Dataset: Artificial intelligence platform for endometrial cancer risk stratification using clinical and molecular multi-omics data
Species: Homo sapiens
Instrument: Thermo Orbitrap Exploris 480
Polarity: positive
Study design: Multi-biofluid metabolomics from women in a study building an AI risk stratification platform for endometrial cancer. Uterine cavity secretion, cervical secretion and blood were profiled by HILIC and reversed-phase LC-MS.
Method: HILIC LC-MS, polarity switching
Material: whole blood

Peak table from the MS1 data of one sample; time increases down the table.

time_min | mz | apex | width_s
6.12 | 935.669 | 6.6e5 | 10
6.12 | 772.195 | 6.6e5 | 7
6.12 | 996.173 | 6.5e5 | 7
6.12 | 889.141 | 6.2e5 | 8
6.12 | 968.149 | 6.2e5 | 8
6.12 | 793.689 | 5.4e5 | 9
6.13 | 684.878 | 2.1e6 | 6
6.13 | 401.856 | 2.1e6 | 8
6.13 | 637.744 | 1.7e6 | 9
6.13 | 290.907 | 1.5e6 | 6
6.13 | 515.864 | 1.5e6 | 8
6.13 | 586.901 | 1.3e6 | 6
6.13 | 390.947 | 1.3e6 | 6
6.13 | 686.876 | 1.2e6 | 6
6.13 | 292.971 | 1.2e6 | 7
6.13 | 555.800 | 1.1e6 | 9
6.13 | 751.754 | 1.1e6 | 7
6.13 | 457.822 | 9.5e5 | 7
6.13 | 539.768 | 7.3e5 | 8
6.13 | 699.784 | 7.0e5 | 5
6.13 | 322.981 | 6.8e5 | 3
6.13 | 557.798 | 5.9e5 | 5
6.13 | 885.181 | 5.8e5 | 13
6.14 | 260.897 | 2.2e6 | 5
6.14 | 164.935 | 1.5e6 | 5
6.14 | 222.941 | 1.5e6 | 6
6.14 | 207.978 | 1.2e6 | 7
6.14 | 823.779 | 9.3e5 | 13
6.14 | 794.765 | 8.4e5 | 7
6.14 | 658.853 | 8.1e5 | 9
6.14 | 132.066 | 7.4e5 | 9
6.14 | 441.791 | 7.1e5 | 6
6.14 | 358.873 | 7.1e5 | 4
6.14 | 202.891 | 7.1e5 | 5
6.14 | 359.845 | 6.6e5 | 10
6.14 | 714.888 | 6.3e5 | 5
6.14 | 328.863 | 5.3e5 | 3
6.14 | 585.818 | 5.2e5 | 9
6.14 | 598.813 | 4.9e5 | 7
6.15 | 129.066 | 3.2e6 | 7
6.15 | 90.055 | 3.0e6 | 7
6.15 | 334.992 | 7.3e5 | 3
6.15 | 400.932 | 7.3e5 | 8
6.15 | 171.036 | 6.3e5 | 7
6.15 | 207.917 | 5.6e5 | 10
6.15 | 262.895 | 5.2e5 | 4
6.16 | 167.022 | 2.8e6 | 7
6.16 | 204.978 | 1.7e6 | 6
6.16 | 102.055 | 1.1e6 | 9
6.16 | 687.860 | 7.4e5 | 8
6.16 | 308.850 | 6.1e5 | 8
6.16 | 787.203 | 5.4e5 | 5
6.16 | 377.014 | 4.7e5 | 5
6.17 | 293.955 | 2.4e6 | 8
6.17 | 74.060 | 1.5e6 | 13
6.17 | 265.035 | 9.1e5 | 6
6.17 | 307.964 | 7.6e5 | 6
6.17 | 393.929 | 6.9e5 | 7
6.17 | 835.193 | 6.8e5 | 15
6.17 | 792.161 | 4.8e5 | 4
6.17 | 1198.577 | 4.6e5 | 7
6.18 | 685.861 | 1.6e6 | 8
6.18 | 587.885 | 1.5e6 | 8
6.18 | 443.878 | 7.7e5 | 7
6.18 | 501.919 | 7.6e5 | 5
6.18 | 534.295 | 7.4e5 | 9
6.18 | 921.756 | 6.6e5 | 12
6.18 | 588.811 | 5.8e5 | 7
6.18 | 527.864 | 5.6e5 | 6
6.18 | 176.861 | 5.5e5 | 6
6.18 | 527.776 | 5.1e5 | 11
6.19 | 391.931 | 2.3e6 | 8
6.19 | 176.888 | 1.5e6 | 16
6.19 | 725.802 | 1.3e6 | 13
6.19 | 489.908 | 9.4e5 | 9
6.19 | 737.808 | 8.0e5 | 5
6.19 | 639.831 | 7.8e5 | 5
6.19 | 699.872 | 7.5e5 | 5
6.19 | 182.058 | 6.9e5 | 5
6.19 | 589.884 | 6.7e5 | 8
6.19 | 567.799 | 6.7e5 | 10
6.19 | 611.721 | 6.5e5 | 9
6.19 | 136.947 | 6.3e5 | 5
6.19 | 925.608 | 5.6e5 | 5
6.19 | 1142.527 | 5.3e5 | 6
6.19 | 737.216 | 5.1e5 | 6
6.19 | 807.169 | 4.7e5 | 10
6.19 | 951.639 | 4.6e5 | 4
6.20 | 305.966 | 3.6e6 | 7
6.20 | 246.004 | 3.5e6 | 6
6.20 | 120.066 | 1.7e6 | 9
6.20 | 403.943 | 1.5e6 | 5
6.20 | 263.955 | 1.5e6 | 7
6.20 | 599.896 | 1.5e6 | 6
6.20 | 245.945 | 1.3e6 | 7
6.20 | 431.867 | 1.0e6 | 5
6.20 | 331.910 | 9.5e5 | 5
6.20 | 952.638 | 8.6e5 | 7
6.20 | 758.681 | 8.1e5 | 8
6.20 | 727.800 | 8.1e5 | 11
6.20 | 601.894 | 7.6e5 | 5
6.20 | 848.600 | 7.5e5 | 9
6.20 | 778.645 | 7.4e5 | 6
6.20 | 825.777 | 7.4e5 | 14
6.20 | 728.659 | 7.1e5 | 9
6.20 | 786.205 | 7.1e5 | 16
6.20 | 233.933 | 6.3e5 | 9
6.20 | 189.978 | 6.1e5 | 6
6.20 | 267.111 | 5.5e5 | 9
6.20 | 856.656 | 5.5e5 | 8
6.20 | 1019.734 | 5.1e5 | 9
6.20 | 151.951 | 4.9e5 | 9
6.20 | 390.859 | 4.9e5 | 19
6.20 | 122.924 | 4.6e5 | 21
6.20 | 758.181 | 4.6e5 | 4
6.22 | 152.022 | 2.8e6 | 7
6.22 | 176.867 | 2.3e6 | 12
6.22 | 176.885 | 1.7e6 | 19
6.22 | 697.873 | 1.3e6 | 6
6.22 | 678.673 | 9.7e5 | 8
6.22 | 172.031 | 9.4e5 | 7
6.22 | 699.638 | 5.8e5 | 9
6.22 | 657.707 | 5.8e5 | 6
6.22 | 541.854 | 5.7e5 | 7
6.22 | 905.146 | 5.6e5 | 4
6.22 | 875.127 | 5.6e5 | 8
6.22 | 139.942 | 4.9e5 | 5
6.23 | 894.594 | 7.6e5 | 11
6.23 | 658.706 | 6.8e5 | 7
6.23 | 993.568 | 6.3e5 | 9
6.23 | 827.634 | 6.3e5 | 7
6.23 | 726.663 | 5.8e5 | 9
6.23 | 777.149 | 5.3e5 | 8
6.23 | 1016.657 | 4.6e5 | 5
6.24 | 666.684 | 1.6e6 | 11
6.24 | 776.650 | 1.3e6 | 9
6.24 | 845.608 | 1.1e6 | 9
6.24 | 629.684 | 8.1e5 | 5
6.24 | 895.591 | 7.8e5 | 9
6.24 | 826.139 | 7.1e5 | 7
6.24 | 625.753 | 6.9e5 | 7
6.24 | 230.886 | 5.9e5 | 3
6.24 | 1041.564 | 5.6e5 | 4
6.24 | 763.664 | 4.9e5 | 7
6.24 | 530.769 | 4.8e5 | 9
6.25 | 747.630 | 1.5e6 | 7
6.25 | 847.603 | 6.9e5 | 12
6.25 | 570.704 | 6.4e5 | 12
6.25 | 1082.492 | 5.9e5 | 9
6.25 | 914.563 | 5.7e5 | 5
6.25 | 298.045 | 5.5e5 | 7
6.25 | 767.596 | 5.4e5 | 6
6.25 | 998.550 | 5.0e5 | 5
6.25 | 925.112 | 4.7e5 | 5
6.26 | 648.653 | 2.5e6 | 10
6.26 | 178.951 | 2.3e6 | 7
6.26 | 470.729 | 1.7e6 | 13
6.26 | 396.022 | 1.3e6 | 7
6.26 | 493.999 | 1.2e6 | 6
6.26 | 697.642 | 8.6e5 | 3
6.26 | 698.640 | 8.4e5 | 7
6.26 | 982.521 | 8.4e5 | 7
6.26 | 797.615 | 7.8e5 | 5
6.26 | 984.517 | 7.5e5 | 6
6.26 | 865.575 | 7.0e5 | 5
6.26 | 677.676 | 6.9e5 | 14
6.26 | 1000.556 | 6.7e5 | 11
6.26 | 756.184 | 6.7e5 | 5
6.26 | 591.976 | 6.3e5 | 5
6.26 | 1043.556 | 6.2e5 | 11
6.26 | 630.682 | 6.0e5 | 5
6.26 | 689.953 | 5.6e5 | 5
6.26 | 795.619 | 5.3e5 | 5
6.26 | 817.580 | 4.5e5 | 6
6.27 | 748.629 | 2.7e6 | 9
6.27 | 568.706 | 2.1e6 | 12
6.27 | 276.928 | 1.2e6 | 6
6.27 | 796.617 | 9.1e5 | 9
6.27 | 886.539 | 8.2e5 | 7
6.27 | 884.542 | 7.3e5 | 9
6.27 | 416.761 | 5.9e5 | 11
6.27 | 768.592 | 4.8e5 | 4
6.28 | 84.911 | 1.3e6 | 29
6.28 | 362.177 | 7.4e5 | 7
6.28 | 669.620 | 5.0e5 | 4
6.29 | 606.643 | 1.7e6 | 9
6.29 | 786.565 | 1.0e6 | 10
6.29 | 804.596 | 7.2e5 | 8
6.29 | 374.905 | 7.0e5 | 6
6.29 | 900.573 | 6.9e5 | 10
6.29 | 902.569 | 6.8e5 | 9
6.29 | 718.608 | 6.4e5 | 5
6.29 | 514.738 | 6.0e5 | 11
6.29 | 322.897 | 5.2e5 | 5
6.29 | 554.673 | 4.9e5 | 7
6.29 | 600.663 | 4.6e5 | 7
6.29 | 201.066 | 4.5e5 | 9
6.30 | 550.676 | 2.8e6 | 11
6.30 | 704.620 | 1.3e6 | 9
6.30 | 706.619 | 9.5e5 | 11
6.32 | 552.675 | 1.7e6 | 12
6.32 | 688.588 | 1.1e6 | 9
6.32 | 802.597 | 9.7e5 | 11
6.32 | 788.564 | 9.2e5 | 9
6.32 | 738.573 | 7.1e5 | 3
6.32 | 744.555 | 6.5e5 | 7
6.32 | 318.783 | 5.7e5 | 12
6.32 | 557.127 | 5.2e5 | 5
6.33 | 370.754 | 4.7e6 | 14
6.33 | 361.173 | 4.2e6 | 7
6.33 | 468.731 | 2.8e6 | 11
6.33 | 459.150 | 2.1e6 | 7
6.33 | 591.611 | 9.5e5 | 6
6.33 | 251.020 | 8.8e5 | 7
6.33 | 232.842 | 4.8e5 | 16
6.34 | 216.907 | 1.8e6 | 7
6.34 | 608.641 | 1.1e6 | 10
6.34 | 842.531 | 4.9e5 | 8
6.34 | 374.750 | 4.7e5 | 9
6.34 | 200.058 | 4.5e5 | 7
6.35 | 204.978 | 1.9e6 | 6
6.35 | 522.278 | 6.6e5 | 4
6.35 | 249.928 | 4.8e5 | 3
6.36 | 454.698 | 2.8e6 | 11
6.36 | 151.951 | 2.3e6 | 5
6.36 | 372.752 | 1.9e6 | 14
6.36 | 592.609 | 1.4e6 | 10
6.36 | 241.965 | 7.0e5 | 6
6.36 | 427.775 | 6.0e5 | 5
6.36 | 483.742 | 5.8e5 | 4
6.36 | 525.752 | 5.5e5 | 3
6.36 | 456.696 | 5.5e5 | 11
6.36 | 663.664 | 5.3e5 | 3
6.36 | 345.830 | 5.2e5 | 4
6.36 | 328.020 | 4.7e5 | 6
6.37 | 452.699 | 4.5e6 | 12
6.37 | 162.108 | 2.9e6 | 5
6.37 | 508.666 | 1.8e6 | 10
6.37 | 590.612 | 1.7e6 | 12
6.37 | 510.664 | 1.1e6 | 11
6.37 | 162.104 | 1.1e6 | 13
6.37 | 162.103 | 7.7e5 | 5
6.37 | 646.578 | 7.6e5 | 9
6.37 | 648.576 | 5.3e5 | 9
6.37 | 730.522 | 5.0e5 | 9
6.38 | 96.928 | 5.2e6 | 11
6.39 | 300.939 | 2.3e6 | 5
6.39 | 323.217 | 1.4e6 | 6
6.39 | 400.895 | 9.8e5 | 5
6.39 | 360.960 | 8.0e5 | 5
6.39 | 494.817 | 7.7e5 | 5
6.39 | 356.905 | 7.1e5 | 5
6.39 | 440.849 | 5.4e5 | 5
6.39 | 242.933 | 5.3e5 | 7
6.39 | 728.523 | 4.7e5 | 9
6.39 | 450.932 | 4.6e5 | 9
6.39 | 71.060 | 4.6e5 | 6
6.40 | 302.937 | 6.0e5 | 5
6.42 | 103.039 | 4.9e6 | 7
6.42 | 318.949 | 1.7e6 | 5
6.42 | 438.851 | 1.5e6 | 5
6.42 | 162.121 | 9.6e5 | 17
6.42 | 487.003 | 7.1e5 | 3
6.42 | 398.916 | 6.6e5 | 5
6.43 | 102.091 | 2.0e6 | 16
6.43 | 351.045 | 5.7e5 | 5
6.43 | 576.762 | 5.2e5 | 5
6.43 | 320.947 | 4.7e5 | 5
6.44 | 232.902 | 2.1e6 | 5
6.44 | 448.934 | 1.7e6 | 7
6.44 | 280.888 | 8.4e5 | 5
6.44 | 530.880 | 8.2e5 | 9
6.44 | 235.094 | 8.2e5 | 5
6.44 | 393.971 | 6.7e5 | 9
6.44 | 144.102 | 6.7e5 | 9
6.44 | 234.900 | 5.0e5 | 4
6.45 | 355.012 | 5.5e6 | 10
6.45 | 194.946 | 8.7e5 | 5
6.45 | 288.868 | 8.1e5 | 4
6.45 | 84.044 | 6.1e5 | 2
6.45 | 370.813 | 4.8e5 | 3
6.46 | 103.039 | 4.9e6 | 9
6.46 | 318.191 | 1.5e6 | 5
6.47 | 392.967 | 4.9e6 | 11
6.47 | 104.107 | 2.0e6 | 5
6.47 | 496.833 | 5.9e5 | 4
6.47 | 538.766 | 5.5e5 | 4
6.48 | 170.033 | 2.1e6 | 9
6.48 | 398.856 | 1.3e6 | 8
6.48 | 536.768 | 1.1e6 | 5
6.48 | 358.921 | 9.3e5 | 7
6.48 | 501.081 | 7.6e5 | 6
6.48 | 416.926 | 6.5e5 | 3
6.48 | 394.965 | 6.2e5 | 10
6.48 | 454.822 | 5.5e5 | 6
6.48 | 458.877 | 5.3e5 | 5
6.49 | 102.055 | 8.6e5 | 9
6.49 | 576.992 | 8.0e5 | 6
6.49 | 163.110 | 6.8e5 | 15
6.49 | 262.129 | 4.6e5 | 4
6.50 | 167.022 | 1.5e6 | 9
6.50 | 85.028 | 1.2e6 | 15
6.50 | 176.103 | 5.9e5 | 7
6.50 | 203.139 | 5.0e5 | 16
6.52 | 534.295 | 1.5e6 | 3
6.52 | 558.295 | 8.0e5 | 3
6.52 | 482.924 | 7.0e5 | 6
6.53 | 444.969 | 2.9e6 | 7
6.53 | 591.038 | 1.7e6 | 6
6.53 | 172.133 | 1.1e6 | 8
6.53 | 628.994 | 7.0e5 | 5
6.53 | 148.043 | 6.8e5 | 7
6.53 | 544.925 | 6.7e5 | 6
6.53 | 430.953 | 4.9e5 | 4
6.53 | 403.942 | 4.8e5 | 5
6.54 | 407.013 | 5.5e6 | 6
6.54 | 185.032 | 3.0e6 | 7
6.54 | 162.108 | 2.6e6 | 5
6.54 | 101.071 | 1.8e6 | 8
6.54 | 71.060 | 1.5e6 | 11
6.54 | 131.047 | 5.0e5 | 5
6.55 | 204.123 | 4.6e6 | 3
6.55 | 112.896 | 2.3e6 | 3
6.55 | 114.066 | 2.0e6 | 4
6.55 | 116.071 | 1.1e6 | 11
6.55 | 392.997 | 1.0e6 | 6
6.55 | 316.175 | 8.1e5 | 5
6.55 | 72.081 | 7.9e5 | 5
6.55 | 114.893 | 7.1e5 | 5
6.55 | 480.946 | 5.6e5 | 3
6.55 | 231.145 | 5.4e5 | 7
6.55 | 321.131 | 4.9e5 | 5
6.56 | 156.042 | 2.8e6 | 6
6.56 | 208.973 | 2.4e6 | 7
6.56 | 133.061 | 2.2e6 | 7
6.56 | 168.077 | 8.1e5 | 5
6.56 | 205.118 | 8.1e5 | 5
6.56 | 416.013 | 7.4e5 | 5
6.56 | 169.133 | 6.5e5 | 5
6.56 | 152.022 | 5.7e5 | 9
6.56 | 109.076 | 5.4e5 | 6
6.56 | 148.074 | 4.8e5 | 7
6.56 | 246.929 | 4.7e5 | 7
6.56 | 279.051 | 4.6e5 | 5
6.57 | 106.050 | 3.4e6 | 6
6.57 | 205.082 | 2.9e6 | 5
6.57 | 83.060 | 2.8e6 | 7
6.57 | 124.087 | 1.9e6 | 9
6.57 | 194.033 | 1.8e6 | 5
6.57 | 181.962 | 1.8e6 | 5
6.57 | 174.087 | 1.5e6 | 5
6.57 | 280.994 | 1.3e6 | 5
6.57 | 318.949 | 1.2e6 | 5
6.57 | 88.039 | 1.2e6 | 6
6.57 | 304.176 | 1.0e6 | 4
6.57 | 87.055 | 7.7e5 | 8
6.57 | 366.924 | 7.0e5 | 3
6.57 | 365.986 | 5.7e5 | 5
6.57 | 330.964 | 4.7e5 | 4
6.58 | 231.989 | 3.5e6 | 5
6.58 | 217.130 | 3.3e6 | 5
6.58 | 291.012 | 2.2e6 | 5
6.58 | 162.108 | 2.1e6 | 3
6.58 | 144.077 | 1.7e6 | 5
6.58 | 202.082 | 1.6e6 | 4
6.58 | 236.080 | 1.4e6 | 4
6.58 | 299.058 | 1.2e6 | 4
6.58 | 328.968 | 1.2e6 | 4
6.58 | 208.170 | 9.7e5 | 11
6.58 | 391.039 | 8.4e5 | 4
6.58 | 293.008 | 8.0e5 | 5
6.58 | 111.055 | 7.7e5 | 5
6.58 | 157.074 | 4.8e5 | 5
6.59 | 244.970 | 1.6e6 | 3
6.59 | 95.060 | 1.4e6 | 5
6.59 | 93.045 | 9.0e5 | 5
6.59 | 300.937 | 5.8e5 | 3
6.59 | 302.976 | 4.7e5 | 2
6.60 | 304.300 | 2.7e6 | 3
6.60 | 162.900 | 2.7e6 | 3
6.60 | 169.058 | 1.5e6 | 3
6.60 | 241.155 | 1.5e6 | 9
6.60 | 192.999 | 1.1e6 | 3
6.60 | 577.371 | 9.8e5 | 4
6.60 | 151.048 | 8.9e5 | 3
6.60 | 533.345 | 8.8e5 | 5
6.60 | 665.423 | 7.2e5 | 5
6.60 | 209.012 | 6.7e5 | 3
6.60 | 312.994 | 6.4e5 | 3
6.60 | 209.053 | 5.9e5 | 3
6.60 | 152.032 | 4.9e5 | 2
6.62 | 178.059 | 4.6e6 | 4
6.62 | 216.015 | 3.7e6 | 3
6.62 | 184.094 | 2.8e6 | 3
6.62 | 218.943 | 2.2e6 | 4
6.62 | 348.869 | 2.1e6 | 3
6.62 | 165.988 | 1.9e6 | 3
6.62 | 290.884 | 1.7e6 | 2
6.62 | 140.995 | 1.5e6 | 2
6.62 | 251.137 | 1.4e6 | 4
